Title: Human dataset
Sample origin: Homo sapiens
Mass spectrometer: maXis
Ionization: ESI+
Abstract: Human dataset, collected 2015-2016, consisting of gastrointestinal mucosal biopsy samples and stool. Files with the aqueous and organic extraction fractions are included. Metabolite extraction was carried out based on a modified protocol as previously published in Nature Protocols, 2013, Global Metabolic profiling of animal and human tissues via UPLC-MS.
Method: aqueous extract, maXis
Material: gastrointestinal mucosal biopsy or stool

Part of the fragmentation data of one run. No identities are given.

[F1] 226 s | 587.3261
Top:
180.098 / 187.109 / 215.139 / 585.289
High:
133.088 / 134.090 / 136.074 / 155.074 / 164.068 / 169.098 / 171.111 / 184.097 / 185.165 / 213.155 / 222.132 / 228.138 / 230.117 / 242.146 / 243.125 / 347.157 / 357.174 / 360.141

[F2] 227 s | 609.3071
Top:
609.308
Low:
116.068 / 129.102 / 133.064 / 136.075 / 164.070 / 188.106 / 200.139 / 213.121 / 215.138 / 217.083 / 247.141 / 279.135 / 288.125 / 292.095 / 296.194 / 331.136 / 371.182 / 420.218 / 438.157 / 607.212 / 607.282

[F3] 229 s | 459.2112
Top:
311.092 / 353.100
High:
120.079 / 129.102 / 136.076 / 137.058 / 180.101 / 215.137 / 224.089 / 292.119 / 299.134 / 301.069 / 309.130 / 312.098 / 317.110 / 325.108 / 354.101 / 413.233 / 444.199 / 457.224
Mid:
183.110 / 398.160

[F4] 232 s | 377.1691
Top:
120.082 / 180.100 / 187.141 / 285.125 / 286.189 / 334.214 / 345.142 / 377.168
High:
136.073 / 146.090 / 164.072 / 175.116 / 210.111 / 213.104 / 233.160 / 285.150 / 286.124 / 287.137 / 315.130 / 332.194 / 333.196 / 346.149

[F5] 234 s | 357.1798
Top:
120.081 / 136.076 / 146.060 / 162.055 / 166.086 / 357.185
High:
96.045 / 126.092 / 142.063 / 149.059 / 150.038 / 176.109 / 182.157 / 188.071 / 194.080 / 199.079 / 212.127 / 214.056 / 235.093 / 254.117 / 255.114 / 310.193

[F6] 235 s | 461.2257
Top:
137.060 / 285.111 / 307.129 / 327.121 / 446.324 / 461.222
High:
120.082 / 129.101 / 136.078 / 161.058 / 187.104 / 201.122 / 215.137 / 239.175 / 253.085 / 274.124 / 286.111 / 306.134 / 328.122 / 345.133 / 444.203 / 446.191

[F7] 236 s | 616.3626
Top:
613.340 / 614.341
High:
214.118
Mid:
116.072 / 129.102 / 136.078 / 159.091 / 167.082 / 169.101 / 185.091 / 197.094 / 200.140 / 201.124 / 215.132 / 229.150 / 233.147 / 272.159 / 290.174 / 341.178 / 360.215 / 385.240 / 387.225

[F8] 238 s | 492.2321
Top:
492.235
High:
180.102 / 307.128 / 349.137 / 474.219
Mid:
110.070 / 120.080 / 129.102 / 155.117 / 165.051 / 169.130 / 199.181 / 243.122 / 289.115 / 290.099 / 303.167 / 308.136 / 312.175 / 337.160 / 367.151 / 475.220 / 490.193

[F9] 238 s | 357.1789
Top:
152.070 / 194.081 / 357.177
High:
146.060 / 212.089
Mid:
120.080 / 126.094 / 137.060 / 145.016 / 147.044 / 150.093 / 153.072 / 166.084 / 176.070 / 195.083 / 196.131 / 199.182 / 211.117 / 257.128 / 335.152 / 338.096 / 355.164

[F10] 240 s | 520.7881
Top:
187.108 / 458.197
High:
231.168 / 441.172
Mid:
118.087 / 129.101 / 136.074 / 161.066 / 180.101 / 183.149 / 188.107 / 201.121 / 217.092 / 225.076 / 227.109 / 229.153 / 241.137 / 259.163 / 263.140 / 518.257 / 519.212 / 519.271

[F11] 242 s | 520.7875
Top:
187.107
High:
118.089 / 120.080 / 159.090 / 167.085 / 180.099 / 241.128 / 323.102 / 441.173 / 458.199 / 459.196 / 461.305 / 518.229 / 519.235 / 519.268
Mid:
123.046 / 156.078 / 231.168 / 242.098 / 263.136 / 336.178 / 502.202

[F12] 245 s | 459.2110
Top:
311.090 / 371.110
High:
133.065 / 201.122 / 314.150 / 328.096 / 333.139
Mid:
120.078 / 129.104 / 164.068 / 168.101 / 182.081 / 215.103 / 215.136 / 230.116 / 262.150 / 304.129 / 319.142 / 372.114 / 412.199 / 416.202 / 443.192
